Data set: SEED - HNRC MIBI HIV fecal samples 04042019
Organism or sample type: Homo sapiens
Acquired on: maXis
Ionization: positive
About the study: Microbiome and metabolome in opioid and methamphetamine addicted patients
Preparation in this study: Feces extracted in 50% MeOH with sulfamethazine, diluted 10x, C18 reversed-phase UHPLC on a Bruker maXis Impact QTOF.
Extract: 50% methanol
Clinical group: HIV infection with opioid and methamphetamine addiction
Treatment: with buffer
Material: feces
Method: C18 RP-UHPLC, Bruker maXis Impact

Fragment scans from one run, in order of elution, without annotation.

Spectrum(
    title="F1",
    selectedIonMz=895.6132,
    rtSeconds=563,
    ions=[(895.6116,100),(227.2017,5),(228.2027,2),(892.6763,1),(892.5446,1),(892.6217,1),(510.2536,1),(278.2223,1),(780.5133,1)]
)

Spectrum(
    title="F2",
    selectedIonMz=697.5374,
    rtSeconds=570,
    ions=[(695.5209,100),(321.2408,54),(697.5356,52),(397.2709,16),(323.2533,12),(322.2449,11),(227.1992,9),(414.3026,5),(398.2724,3),(339.2665,3),(201.1626,2),(264.2695,2),(161.1338,2),(324.2590,2)]
)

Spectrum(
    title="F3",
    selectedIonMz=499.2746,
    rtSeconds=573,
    ions=[(499.2730,100),(497.3540,8),(269.2453,4)]
)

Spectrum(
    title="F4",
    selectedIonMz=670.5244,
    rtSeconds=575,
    ions=[(227.2010,100),(357.2784,94),(339.2680,18),(228.2047,16),(414.2995,12),(670.5203,10),(265.2522,10),(321.2578,9),(283.2627,9),(201.1645,8),(311.2718,7),(413.2621,7),(215.1796,7),(161.1325,6)]
)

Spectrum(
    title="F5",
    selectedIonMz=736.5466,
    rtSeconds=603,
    ions=[(736.5460,100),(734.5323,84),(718.5387,20),(419.2545,11),(699.4927,11),(436.2838,11),(719.5407,10),(700.4995,5),(677.5128,5),(437.2854,4),(720.5417,3),(733.5265,3),(420.2563,2),(678.5093,2)]
)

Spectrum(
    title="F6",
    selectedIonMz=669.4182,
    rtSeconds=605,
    ions=[(669.4182,100),(414.3012,10),(339.2675,4),(357.2807,3),(215.1802,3),(415.3073,3),(355.2616,2),(147.1208,2),(667.5319,1),(321.2627,1),(667.4339,1),(201.1646,1),(666.6089,1),(318.2063,1)]
)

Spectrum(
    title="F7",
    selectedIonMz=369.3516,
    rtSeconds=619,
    ions=[(147.1174,100),(161.1329,76),(369.3504,53),(135.1179,42),(175.1493,34),(119.0850,33),(95.0859,33),(109.1025,32),(105.0713,26),(133.1009,24),(123.1177,20),(149.1337,19),(121.1019,18),(107.0863,14)]
)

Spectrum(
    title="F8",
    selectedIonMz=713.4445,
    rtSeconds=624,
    ions=[(713.4450,100),(419.2550,34),(675.4922,14),(414.3009,13),(653.5130,12),(420.2570,10),(676.4954,9),(654.5121,7),(397.2699,6),(339.2655,4),(415.3028,4),(711.4642,3),(355.2640,3),(458.2623,3)]
)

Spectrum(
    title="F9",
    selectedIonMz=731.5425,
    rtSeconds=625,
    ions=[(731.5423,100),(419.2541,5),(699.4893,2),(675.4918,1),(420.2589,1),(729.5685,1),(413.1937,1),(729.4039,1),(728.5173,1),(415.1913,1),(700.5006,1)]
)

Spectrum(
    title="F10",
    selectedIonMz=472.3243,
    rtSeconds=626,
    ions=[(472.3243,100),(208.0432,31),(209.0501,12),(109.0665,3),(385.3468,2),(92.0181,2),(97.0658,2),(367.3382,2),(177.1310,2),(233.1934,2),(470.4681,2)]
)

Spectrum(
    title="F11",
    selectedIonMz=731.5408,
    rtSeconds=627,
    ions=[(731.5431,100),(419.2582,5),(729.5773,4),(728.5649,2),(699.4886,2),(679.5383,2),(701.5038,2),(452.2810,1),(284.2699,1),(729.4306,1),(416.3094,1),(339.2704,1),(277.2266,1),(490.3288,1)]
)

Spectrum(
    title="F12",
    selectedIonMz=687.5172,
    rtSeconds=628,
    ions=[(687.5164,100),(685.4290,1),(685.5444,1)]
)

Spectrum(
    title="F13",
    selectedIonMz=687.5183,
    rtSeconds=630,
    ions=[(687.5154,100),(685.5557,4),(685.3899,3),(309.2798,2),(684.5328,2),(685.4452,1),(431.2711,1)]
)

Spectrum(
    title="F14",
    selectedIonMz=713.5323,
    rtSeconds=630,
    ions=[(713.5323,100),(309.2587,2),(674.4814,2),(430.2943,1),(673.4767,1),(355.2628,1),(357.2826,1),(310.2878,1),(675.4916,1),(310.2665,1)]
)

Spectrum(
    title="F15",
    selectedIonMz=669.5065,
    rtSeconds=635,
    ions=[(669.5057,100),(669.4189,39)]
)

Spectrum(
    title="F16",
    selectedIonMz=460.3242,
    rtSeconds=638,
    ions=[(460.3238,100),(194.0275,15),(195.0336,7),(458.4683,1),(196.0249,1),(458.3553,1)]
)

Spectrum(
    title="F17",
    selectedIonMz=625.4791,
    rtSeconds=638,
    ions=[(625.4792,100),(622.0269,59),(623.0307,16),(540.0047,7),(477.9910,3),(623.5022,3),(475.9935,2),(558.0174,2),(393.9696,2),(455.9881,2),(541.0072,1),(415.9750,1),(331.9539,1)]
)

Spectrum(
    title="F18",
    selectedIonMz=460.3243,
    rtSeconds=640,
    ions=[(460.3248,100),(194.0280,16),(195.0353,8),(196.0397,1),(458.4675,1)]
)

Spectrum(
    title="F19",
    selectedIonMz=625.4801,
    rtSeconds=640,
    ions=[(625.4794,100),(622.0272,59),(623.0317,15),(540.0056,8),(477.9895,2),(455.9882,2),(558.0125,2),(475.9951,2),(541.0110,2),(623.4994,2),(393.9709,1)]
)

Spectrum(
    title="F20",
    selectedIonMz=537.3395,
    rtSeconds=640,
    ions=[(537.3381,100),(264.2689,21),(534.5070,6),(282.2805,5),(535.5081,4),(265.2739,3),(252.2682,3),(256.2628,1),(283.2800,1),(502.4995,1),(236.2383,1),(266.2834,1),(199.0979,1),(520.5110,1)]
)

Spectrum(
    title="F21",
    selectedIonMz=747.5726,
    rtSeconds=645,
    ions=[(747.5743,100),(701.5057,26),(702.5116,10),(703.5146,2),(744.4975,2),(745.5005,2),(142.9396,2),(687.5014,2),(743.9930,2),(704.5231,2),(744.5991,1),(327.2225,1),(745.1539,1),(165.0972,1)]
)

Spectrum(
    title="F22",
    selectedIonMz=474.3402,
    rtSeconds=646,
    ions=[(474.3401,100),(208.0422,12),(471.3286,7),(209.0452,6),(472.3253,4),(472.4873,4)]
)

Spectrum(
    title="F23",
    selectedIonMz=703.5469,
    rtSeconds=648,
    ions=[(703.5464,100),(701.5089,35),(419.2520,11),(449.2878,5),(420.2554,3),(355.0714,2),(450.2843,1),(165.0915,1),(337.2310,1),(429.0863,1),(299.0587,1),(359.0256,1),(474.3374,1),(223.0638,1)]
)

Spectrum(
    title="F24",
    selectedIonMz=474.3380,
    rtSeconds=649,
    ions=[(474.3376,100),(208.0408,10),(471.3343,7),(472.3254,7),(209.0538,4),(458.3135,3),(472.4872,2)]
)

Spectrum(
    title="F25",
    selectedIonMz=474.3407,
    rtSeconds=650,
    ions=[(474.3406,100),(208.0429,10),(209.0497,6),(472.3287,4),(471.3295,3),(472.4943,2),(472.4519,2)]
)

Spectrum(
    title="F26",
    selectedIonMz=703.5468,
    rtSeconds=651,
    ions=[(701.5089,100),(703.5461,72),(419.2540,32),(420.2577,9),(327.2272,5),(355.0684,4),(299.0602,3),(337.2354,3),(223.0618,3),(401.2469,3),(449.2878,2)]
)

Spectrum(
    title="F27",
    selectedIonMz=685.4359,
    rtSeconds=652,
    ions=[(685.4353,100),(683.5165,1)]
)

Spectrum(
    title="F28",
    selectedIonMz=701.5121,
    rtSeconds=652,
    ions=[(701.5070,100),(419.2536,27),(420.2546,8),(699.4678,5),(339.2680,5),(409.2669,5),(389.2574,4),(359.0261,4),(327.2246,4),(467.2983,4),(371.1024,3),(355.0713,3),(438.2851,3),(438.7897,3)]
)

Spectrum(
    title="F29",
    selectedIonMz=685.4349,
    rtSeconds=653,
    ions=[(685.4343,100),(685.5328,1)]
)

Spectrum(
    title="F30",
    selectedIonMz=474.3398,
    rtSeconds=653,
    ions=[(474.3395,100),(208.0429,11),(209.0499,5),(472.4824,1),(471.3294,1),(472.3292,1),(210.0521,1)]
)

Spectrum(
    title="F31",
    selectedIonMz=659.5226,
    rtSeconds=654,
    ions=[(495.2648,100),(659.5191,95),(551.3256,64),(607.3907,38),(439.2047,22),(496.2706,19),(552.3302,13),(608.3961,8),(405.2565,8),(440.2013,7),(383.1413,7),(357.2780,4),(406.2592,3),(588.5344,3)]
)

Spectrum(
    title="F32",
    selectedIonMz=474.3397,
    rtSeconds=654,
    ions=[(474.3399,100),(208.0432,15),(209.0497,6),(210.0468,1)]
)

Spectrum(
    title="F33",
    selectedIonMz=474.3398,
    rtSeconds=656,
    ions=[(474.3398,100),(208.0433,13),(209.0501,7),(210.0515,1)]
)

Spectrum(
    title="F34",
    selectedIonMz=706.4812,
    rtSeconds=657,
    ions=[(419.2539,100),(706.4830,77),(420.2577,23),(703.5225,18),(704.5247,13),(607.3928,7),(495.2772,6),(704.7983,6),(277.2169,6),(421.2624,6),(311.2927,5),(551.3406,4),(177.1116,4),(704.4559,4)]
)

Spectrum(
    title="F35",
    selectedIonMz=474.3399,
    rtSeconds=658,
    ions=[(474.3398,100),(208.0432,15),(209.0496,7),(210.0504,1)]
)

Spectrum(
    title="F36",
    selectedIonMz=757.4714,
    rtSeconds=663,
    ions=[(757.4711,100),(755.5135,9),(754.8408,7),(755.1832,7),(701.5066,6),(472.3256,3),(755.2435,3),(755.8481,3),(755.5851,3),(472.2319,2),(702.5063,2),(671.5263,2),(473.2372,2),(754.9861,2)]
)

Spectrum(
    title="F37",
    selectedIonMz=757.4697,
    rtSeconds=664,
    ions=[(757.4695,100),(754.8406,7),(755.1809,7),(755.5079,6),(701.5111,5),(755.8449,4),(472.3302,3),(472.2445,2),(755.2532,2),(416.3075,2),(754.9713,2),(702.5026,2),(699.5516,1),(545.3685,1)]
)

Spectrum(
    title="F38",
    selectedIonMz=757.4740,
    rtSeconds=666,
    ions=[(757.4676,100),(755.5093,5),(472.3210,4),(755.1758,4),(701.5010,3),(689.5154,3),(754.8396,2),(754.5517,2),(474.3312,1),(456.2019,1),(736.5647,1),(259.2130,1),(537.3572,1),(472.2626,1)]
)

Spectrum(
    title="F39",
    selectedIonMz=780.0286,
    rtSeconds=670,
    ions=[(780.0284,100),(641.5123,17),(713.4399,12),(642.5134,6),(438.2781,4),(777.5627,4),(714.4457,4),(777.0162,4),(725.4928,4),(566.3326,4)]
)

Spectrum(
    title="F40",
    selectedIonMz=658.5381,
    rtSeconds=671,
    ions=[(658.5377,100),(656.1885,24),(294.2061,19),(656.4338,14),(276.1931,13),(656.6888,11),(655.9382,9),(589.5386,7),(655.3958,5)]
)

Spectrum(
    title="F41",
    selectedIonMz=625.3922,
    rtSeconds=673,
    ions=[(625.3918,100),(622.0278,65),(623.0338,14),(540.0066,7),(477.9875,4),(558.0175,2),(541.0074,2),(415.9714,2),(455.9880,2),(475.9949,2),(331.9536,2)]
)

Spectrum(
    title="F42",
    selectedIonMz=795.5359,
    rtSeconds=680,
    ions=[(795.5422,100),(792.5291,9),(713.4489,8),(793.5415,7),(793.0287,5),(793.8826,5),(792.6246,4),(745.1760,4),(714.4529,3),(233.1953,3)]
)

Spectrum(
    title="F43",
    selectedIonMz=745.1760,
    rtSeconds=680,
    ions=[(745.1762,100),(669.4291,6),(609.4772,4),(742.5416,4),(683.5018,4),(743.5782,4),(719.5554,3),(463.3526,3),(714.4498,3),(725.9702,2),(725.7322,2)]
)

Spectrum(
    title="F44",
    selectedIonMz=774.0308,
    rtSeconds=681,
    ions=[(774.0283,100),(745.1829,6),(771.5312,5),(625.3865,5),(609.4766,4),(770.5193,4),(771.0140,4),(327.2393,3),(771.5941,3),(744.8384,3),(745.5117,2),(427.1546,2),(581.3712,2),(355.0733,2)]
)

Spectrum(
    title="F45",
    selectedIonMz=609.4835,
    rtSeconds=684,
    ions=[(327.2283,100),(609.4841,37),(328.2322,20)]
)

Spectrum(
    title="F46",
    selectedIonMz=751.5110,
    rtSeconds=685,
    ions=[(751.5149,100),(703.5262,46),(704.5267,22),(705.5295,9),(419.2506,6),(748.5085,6),(625.3945,5),(749.5061,5),(669.4196,5),(670.4289,4),(714.4679,4),(329.2442,3),(233.1864,3),(748.2410,2)]
)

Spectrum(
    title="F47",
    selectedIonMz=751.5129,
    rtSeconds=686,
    ions=[(751.5123,100),(703.5244,92),(704.5285,40),(419.2563,15),(705.5274,9),(749.0040,5),(420.2507,4),(669.4095,4),(748.5178,4),(625.3941,3),(581.3680,3),(407.2035,3),(583.4698,3),(713.4483,3)]
)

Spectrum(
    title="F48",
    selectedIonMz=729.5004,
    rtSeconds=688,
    ions=[(729.4993,100),(685.4328,7),(727.0068,7),(726.4991,6),(669.4224,4),(686.4469,4),(581.3686,3),(625.3915,3),(277.2181,3),(670.4243,3),(713.4365,3),(725.9875,2),(407.2059,2),(727.5299,2)]
)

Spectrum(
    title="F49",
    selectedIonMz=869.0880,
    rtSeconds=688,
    ions=[(869.0874,100),(593.2750,19),(594.2736,8),(592.2620,6),(703.5272,4),(233.1916,2),(407.2032,2),(866.6132,2),(801.4986,2),(533.2471,2),(803.4654,2),(121.0679,2),(867.2646,2),(704.5238,2)]
)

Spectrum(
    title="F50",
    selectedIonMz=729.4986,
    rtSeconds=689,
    ions=[(729.5020,100),(686.4420,4),(277.2133,4),(581.3703,3),(625.3855,3),(233.1901,3),(669.4130,3),(727.0058,2),(451.2238,2),(187.0367,2),(685.4352,2),(713.4452,2),(726.2353,2),(500.8000,2)]
)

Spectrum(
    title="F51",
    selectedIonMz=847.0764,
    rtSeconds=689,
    ions=[(847.0756,100),(845.5245,13),(681.5416,6),(845.0920,3),(757.4708,3),(682.5409,2),(844.5954,2),(713.4420,2),(277.2161,2),(407.1995,2),(802.4985,2),(451.2173,1),(495.2520,1),(321.2481,1)]
)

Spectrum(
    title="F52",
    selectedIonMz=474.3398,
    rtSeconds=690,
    ions=[(474.3396,100),(471.3257,12),(208.0415,9),(209.0496,7),(471.3691,5)]
)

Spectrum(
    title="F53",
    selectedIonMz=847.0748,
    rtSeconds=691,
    ions=[(847.0761,100),(845.5198,15),(681.5421,8),(682.5441,3),(793.5375,2),(407.2035,2),(451.2254,2),(844.5957,2),(843.2387,2),(757.4658,2),(495.2560,2),(801.5018,2),(713.4570,2),(845.0879,1)]
)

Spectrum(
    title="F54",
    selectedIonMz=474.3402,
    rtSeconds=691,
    ions=[(474.3388,100),(208.0433,17),(471.3325,14),(209.0462,5)]
)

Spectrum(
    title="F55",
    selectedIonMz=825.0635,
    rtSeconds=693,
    ions=[(825.0614,100),(713.4409,4),(757.4701,3),(801.4982,3),(233.1956,3),(822.6389,3),(277.2173,2),(669.4159,2),(625.3895,2),(823.5615,2),(822.5734,2),(758.4624,1),(495.2529,1),(407.2045,1)]
)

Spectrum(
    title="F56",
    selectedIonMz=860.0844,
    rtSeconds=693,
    ions=[(860.0836,100),(857.2479,23),(856.9156,11),(857.5949,9),(857.9203,8),(825.0742,8),(824.5522,6),(857.1066,4),(175.0967,3),(277.1998,3),(825.5596,2),(669.4246,2),(495.2531,2)]
)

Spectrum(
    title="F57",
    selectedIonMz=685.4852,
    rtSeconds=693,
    ions=[(617.5113,100),(681.9534,47),(618.5136,25),(682.4639,20),(681.7134,11),(683.9803,10),(583.3801,10),(90.9783,9)]
)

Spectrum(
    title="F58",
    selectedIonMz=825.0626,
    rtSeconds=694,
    ions=[(825.0628,100),(801.4929,3),(822.5727,2),(757.4702,2),(233.1913,2),(407.2080,2),(669.4171,2),(625.3983,2),(822.6499,2),(822.0863,1),(822.8864,1),(277.2200,1),(451.2355,1),(610.3600,1)]
)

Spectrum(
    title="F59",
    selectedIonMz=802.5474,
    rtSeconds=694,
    ions=[(802.5467,100),(713.4474,4),(669.4191,3),(407.2061,2),(625.3956,2),(233.1901,2),(798.7755,2),(800.5791,2),(757.4716,2),(800.0521,1),(799.5277,1),(799.2809,1),(451.2313,1),(495.2586,1)]
)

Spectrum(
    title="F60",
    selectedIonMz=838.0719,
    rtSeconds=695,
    ions=[(838.0704,100),(802.5429,5),(758.4633,4),(670.4181,4),(757.4707,3),(233.1915,3),(803.5532,3),(669.4193,3),(803.0463,3),(277.2162,2),(835.0846,2),(835.5836,2),(165.0899,2),(625.3958,2)]
)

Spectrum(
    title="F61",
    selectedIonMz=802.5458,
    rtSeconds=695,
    ions=[(802.5481,100),(277.2168,3),(669.4178,2),(713.4473,2),(757.4640,2),(233.1894,2),(714.4472,1),(670.4157,1),(758.4691,1),(451.2421,1),(800.5782,1),(798.7737,1),(625.3911,1),(626.3955,1)]
)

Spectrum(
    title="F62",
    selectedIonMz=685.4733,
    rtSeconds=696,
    ions=[(685.4738,100),(617.4973,8),(681.9471,6),(669.4272,5),(625.3857,4),(682.6076,4),(626.4009,3),(618.5164,3),(682.5582,3)]
)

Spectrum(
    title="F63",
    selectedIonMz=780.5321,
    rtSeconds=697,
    ions=[(780.5359,100),(778.8638,13),(713.4406,8),(669.4175,6),(566.3247,2),(233.1911,2),(776.7640,2),(777.5295,2),(778.0212,2),(778.5314,2),(777.0172,2),(451.2318,2),(625.3853,2),(740.9933,2)]
)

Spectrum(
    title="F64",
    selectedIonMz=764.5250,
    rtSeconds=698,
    ions=[(764.5226,100),(762.2533,12),(544.3224,7),(693.5411,5),(762.4954,5),(544.8270,4),(750.9930,4),(694.5471,4),(761.9992,3),(419.2600,3),(496.3320,3),(679.5623,3),(718.7249,3)]
)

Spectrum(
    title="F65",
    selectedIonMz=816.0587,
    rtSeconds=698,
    ions=[(816.0566,100),(813.5615,4),(781.0352,4),(713.4478,3),(233.1899,3),(757.4672,3),(669.4163,3),(813.2188,3),(780.5314,2),(277.2173,2),(764.5227,2),(813.8948,2),(625.3903,2),(812.8893,2)]
)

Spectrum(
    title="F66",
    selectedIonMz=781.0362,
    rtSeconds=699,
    ions=[(781.0368,100),(779.2003,8),(757.4691,4),(713.4456,3),(778.8652,3),(669.4158,2),(714.4459,2),(407.2057,1),(581.3655,1),(451.2334,1),(778.5593,1),(233.1895,1),(779.0498,1),(778.0591,1)]
)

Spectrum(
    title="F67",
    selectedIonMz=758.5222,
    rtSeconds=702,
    ions=[(758.5209,100),(669.4188,4),(713.4448,3),(625.3904,3),(277.2144,2),(233.1905,2),(581.3696,2),(670.4227,2),(407.2053,1),(626.3941,1),(234.1915,1),(451.2301,1),(537.3344,1),(121.0649,1)]
)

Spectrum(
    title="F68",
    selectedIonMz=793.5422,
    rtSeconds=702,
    ions=[(793.5423,100),(758.5212,4),(713.4469,3),(277.2188,3),(625.3905,3),(669.4201,3),(233.1891,2),(757.4718,2),(759.0163,2),(451.2273,1),(714.4387,1),(165.0903,1),(407.2090,1),(643.5263,1)]
)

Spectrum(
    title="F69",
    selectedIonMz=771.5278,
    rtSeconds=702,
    ions=[(771.5306,100),(669.4135,3),(713.4399,3),(625.3888,3),(233.1895,2),(643.5302,2),(451.2283,2),(460.2838,2),(626.3946,2),(769.5513,2),(581.3634,2),(407.2057,1),(736.5010,1),(670.4247,1)]
)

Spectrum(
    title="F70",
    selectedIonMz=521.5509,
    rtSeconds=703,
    ions=[(462.5014,100),(282.2914,59),(463.5085,40),(518.3972,24),(283.2911,15),(240.2685,11),(519.2604,8),(519.4102,8),(464.5190,4),(252.2712,4),(294.3206,4),(519.3699,4),(241.2701,4)]
)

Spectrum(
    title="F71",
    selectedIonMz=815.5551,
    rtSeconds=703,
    ions=[(815.5574,100),(813.2178,28),(812.8896,21),(744.5520,14),(813.5623,12),(813.8869,9),(745.5653,7),(746.5721,4),(764.5219,3),(764.8656,3),(780.5390,3),(812.5007,2),(781.5332,2),(813.6760,2)]
)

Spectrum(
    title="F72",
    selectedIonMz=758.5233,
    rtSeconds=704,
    ions=[(758.5206,100),(581.3609,2),(669.4207,2),(277.2146,2),(713.4554,2),(755.2590,2),(233.1897,2),(755.0018,1),(451.2332,1),(625.3918,1),(407.2045,1),(133.0867,1),(495.2554,1),(537.3425,1)]
)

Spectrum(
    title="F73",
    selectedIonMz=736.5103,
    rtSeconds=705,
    ions=[(736.5088,100),(474.3422,22),(475.3452,6),(625.3890,5),(669.4211,4),(581.3632,2),(670.4229,2),(476.3454,2),(713.4450,2),(277.2169,2),(626.3943,2),(407.2023,1),(233.1929,1),(582.3685,1)]
)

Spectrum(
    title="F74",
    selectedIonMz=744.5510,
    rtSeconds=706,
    ions=[(744.5527,100),(460.2817,24),(461.2841,7),(625.3965,5),(581.3707,4),(669.4233,4),(477.3479,3),(626.3961,2),(233.1937,2),(476.3448,2),(670.4188,2),(317.2090,2),(713.4492,2),(537.3457,1)]
)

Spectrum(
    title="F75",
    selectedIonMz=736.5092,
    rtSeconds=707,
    ions=[(736.5100,100),(474.3395,26),(475.3421,7),(669.4191,4),(625.3906,3),(713.4460,3),(277.2178,2),(581.3629,2),(670.4194,2),(233.1898,2),(732.9958,1),(537.3361,1),(626.4032,1),(407.2061,1)]
)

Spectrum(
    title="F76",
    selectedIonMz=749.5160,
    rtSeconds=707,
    ions=[(749.5178,100),(746.5580,6),(669.4202,5),(625.3931,4),(581.3679,3),(670.4194,2),(277.2166,2),(626.3971,2),(461.2880,2),(747.5546,2),(745.5573,2),(451.2305,1),(407.2039,1),(317.2103,1)]
)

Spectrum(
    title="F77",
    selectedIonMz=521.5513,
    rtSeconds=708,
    ions=[(462.5043,100),(282.2913,62),(463.5095,34),(240.2715,22),(283.2928,13),(464.5073,7),(519.2653,5),(241.2734,4),(254.2891,4),(519.4031,4),(518.4079,3),(252.2750,3)]
)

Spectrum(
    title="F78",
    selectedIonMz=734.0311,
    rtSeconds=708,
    ions=[(474.3396,100),(475.3438,25),(669.4207,21),(713.4434,16),(277.2114,13),(625.3969,13),(493.3063,11),(451.2278,11),(581.3694,11),(233.1863,10),(537.3445,10),(626.4016,8),(734.0342,8),(670.4194,7)]
)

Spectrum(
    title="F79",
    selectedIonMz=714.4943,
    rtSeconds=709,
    ions=[(714.4952,100),(474.3382,14),(475.3434,4),(277.2171,4),(581.3627,4),(625.3921,3),(537.3396,2),(669.4169,2),(582.3593,2),(670.4246,1),(476.3465,1),(643.5277,1),(363.1784,1),(696.2184,1)]
)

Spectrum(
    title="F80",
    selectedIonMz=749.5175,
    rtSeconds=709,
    ions=[(749.5179,100),(669.4161,5),(625.3876,5),(581.3604,3),(746.5454,3),(670.4181,2),(713.4318,2),(714.4905,2),(747.6323,2),(233.1891,1),(538.3426,1),(714.9925,1),(407.2075,1),(461.2831,1)]
)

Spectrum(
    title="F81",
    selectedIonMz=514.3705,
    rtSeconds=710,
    ions=[(514.3709,100),(248.0738,7),(208.0418,7),(209.0519,7),(207.0370,6),(473.3367,4),(512.4989,3),(402.2437,2),(474.3159,2)]
)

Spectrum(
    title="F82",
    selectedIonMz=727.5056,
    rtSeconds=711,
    ions=[(727.5033,100),(581.3660,4),(685.4307,4),(625.3920,4),(669.4252,3),(626.4062,3),(537.3398,2),(686.4442,2),(670.4234,2),(233.1907,2),(692.4756,1),(500.2961,1),(710.7261,1),(725.0374,1)]
)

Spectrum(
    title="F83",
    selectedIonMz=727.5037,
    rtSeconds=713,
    ions=[(727.5031,100),(625.3895,4),(669.4155,4),(581.3723,3),(685.4396,3),(582.3727,2),(537.3386,2),(165.0921,2),(725.0206,1),(495.2613,1),(363.1735,1),(407.2047,1),(254.2137,1),(277.2094,1)]
)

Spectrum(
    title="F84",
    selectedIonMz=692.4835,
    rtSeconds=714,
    ions=[(692.4832,100),(625.3896,4),(626.3928,3),(581.3655,3),(277.2191,3),(537.3404,2),(233.1886,2),(463.3580,2),(670.4337,1),(582.3862,1),(627.3906,1),(434.3182,1),(674.7159,1),(234.1939,1)]
)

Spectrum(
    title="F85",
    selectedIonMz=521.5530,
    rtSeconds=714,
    ions=[(462.5030,100),(282.2907,63),(463.5059,37),(240.2676,21),(283.2948,15),(518.4006,4),(518.4429,4)]
)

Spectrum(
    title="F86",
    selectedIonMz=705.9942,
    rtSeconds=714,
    ions=[(705.9910,100),(581.3652,6),(625.3884,5),(277.2151,4),(233.1883,4),(626.3961,3),(703.5501,3),(147.0833,2),(165.0943,2),(363.1797,2),(582.3632,2),(537.3392,2)]
)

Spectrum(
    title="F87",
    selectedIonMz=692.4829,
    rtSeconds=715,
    ions=[(692.4830,100),(537.3442,3),(625.3973,3),(581.3655,2),(669.4230,2),(493.3173,2),(233.1907,2),(463.3537,2),(277.2180,2),(626.3990,1),(582.3671,1),(670.4202,1),(689.5311,1),(538.3469,1)]
)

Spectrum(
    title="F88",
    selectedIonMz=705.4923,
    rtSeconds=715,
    ions=[(705.4885,100),(625.3917,5),(581.3578,3),(165.0931,3),(356.0648,2),(233.1877,2),(277.2135,2),(669.4138,2),(626.3956,2),(493.3195,2),(478.2780,1),(407.2034,1)]
)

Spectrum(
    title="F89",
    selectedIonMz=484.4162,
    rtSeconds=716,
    ions=[(484.4153,100),(218.1189,20),(219.1220,3),(437.2771,3)]
)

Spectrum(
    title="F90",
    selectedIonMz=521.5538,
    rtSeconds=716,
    ions=[(462.5044,100),(282.2928,64),(463.5064,35),(240.2682,19),(283.2937,13),(464.5056,7),(519.2639,4),(254.2828,4),(241.2744,4),(268.2776,3),(265.2595,3)]
)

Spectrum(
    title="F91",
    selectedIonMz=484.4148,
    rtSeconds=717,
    ions=[(484.4160,100),(218.1169,13),(219.1243,6)]
)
